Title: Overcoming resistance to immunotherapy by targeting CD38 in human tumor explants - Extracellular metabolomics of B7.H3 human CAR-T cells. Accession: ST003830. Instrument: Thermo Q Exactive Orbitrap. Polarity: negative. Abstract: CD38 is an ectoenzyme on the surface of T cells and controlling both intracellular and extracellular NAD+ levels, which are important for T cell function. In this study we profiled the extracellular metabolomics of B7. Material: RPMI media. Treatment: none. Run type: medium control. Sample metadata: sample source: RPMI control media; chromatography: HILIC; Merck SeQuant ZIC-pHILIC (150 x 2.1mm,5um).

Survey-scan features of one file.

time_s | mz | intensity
430 | 369.007 | 3.5e5
430 | 202.072 | 3.4e5
430 | 250.072 | 3.2e5
430 | 363.037 | 3.2e5
430 | 215.056 | 3.1e5
430 | 188.056 | 3.1e5
430 | 82.030 | 3.1e5
430 | 91.739 | 3.1e5
431 | 128.075 | 2.4e6
431 | 291.035 | 2.2e6
431 | 127.997 | 2.0e6
431 | 176.002 | 1.8e6
431 | 259.129 | 1.5e6
431 | 265.056 | 1.3e6
431 | 71.014 | 1.2e6
431 | 165.067 | 1.1e6
431 | 319.047 | 8.6e5
431 | 331.067 | 8.0e5
431 | 292.082 | 7.2e5
431 | 214.035 | 7.1e5
431 | 135.056 | 6.7e5
431 | 293.114 | 6.3e5
431 | 141.019 | 6.0e5
431 | 230.103 | 5.7e5
431 | 140.986 | 5.6e5
431 | 321.091 | 5.2e5
431 | 303.053 | 4.1e5
431 | 116.105 | 3.9e5
431 | 393.048 | 3.8e5
431 | 230.067 | 3.3e5
431 | 235.045 | 2.9e5
432 | 168.077 | 2.2e6
432 | 142.998 | 1.8e6
432 | 383.046 | 1.6e6
432 | 203.036 | 1.4e6
432 | 335.062 | 1.3e6
432 | 329.051 | 1.0e6
432 | 127.004 | 1.0e6
432 | 139.998 | 9.9e5
432 | 286.056 | 9.3e5
